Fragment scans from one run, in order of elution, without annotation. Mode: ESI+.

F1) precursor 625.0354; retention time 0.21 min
622.0291	100
623.0322	18
540.0059	10
477.9890	4
558.0171	4

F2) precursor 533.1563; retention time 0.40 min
200.0450	100
281.0720	92
191.0393	74
277.0018	65
272.0651	43
279.0406	32
209.0516	27
362.0994	22
145.0501	18
127.0392	17
261.0275	16
399.0824	15
219.0167	13
216.9799	12
321.0514	12
85.0293	12
182.0337	10
282.0761	9
234.9918	8
155.0279	8
381.0719	8
441.0929	8
192.0410	7
249.0278	7
97.0295	7
263.0604	7
273.0692	7
288.9993	7

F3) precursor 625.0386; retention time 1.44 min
622.0291	100
623.0317	18
540.0059	11
477.9885	4
558.0167	4

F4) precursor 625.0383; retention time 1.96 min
622.0289	100
623.0316	18
540.0057	10
477.9894	4
558.0160	4

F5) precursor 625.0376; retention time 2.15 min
622.0288	100
623.0316	18
540.0056	10
477.9891	4
558.0159	4

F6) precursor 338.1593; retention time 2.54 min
248.1290	100
338.1602	71
249.1333	12
205.1113	7
313.2122	4

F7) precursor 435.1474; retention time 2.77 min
273.0950	100
435.1464	65
255.0862	62
203.0529	23
274.0994	17
273.0544	8
204.0641	7
140.0666	5

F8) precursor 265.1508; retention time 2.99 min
145.0280	100
177.0553	100
149.0588	21
117.0337	12
146.0310	10
178.0563	10
98.9719	7
89.0369	5

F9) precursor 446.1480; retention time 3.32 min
131.0493	100
163.0740	22
103.0551	17
146.0277	12
132.0556	8
248.0560	6
164.0773	4
188.0369	4
133.0532	3
131.0263	3

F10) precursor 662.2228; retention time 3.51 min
161.0602	100
193.0852	72
622.0300	21
386.1022	19
256.0817	15
208.0587	13
274.0907	13
434.1216	12
162.0621	11
238.0692	11
416.1091	10
452.1342	10
133.0640	8
194.0898	8
578.1768	7
291.0673	5
470.1444	5
387.1026	4
257.0855	4
626.2002	4
435.1250	3
388.1044	3
179.0471	3

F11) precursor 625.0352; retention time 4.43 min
622.0292	100
623.0328	18
540.0059	10
477.9897	4
558.0167	4

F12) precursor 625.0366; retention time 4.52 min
622.0292	100
623.0322	17
540.0060	11
477.9895	4
558.0162	4

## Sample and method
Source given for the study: food metagenome
MS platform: maXis
Preparation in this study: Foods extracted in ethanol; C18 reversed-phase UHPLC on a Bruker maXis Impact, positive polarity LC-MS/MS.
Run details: extract: ethanol; material: food; dose: 10x dilution; method: C18 RP-UHPLC, positive mode, maXis Impact
Data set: FOOD Project - Plate 1
Repository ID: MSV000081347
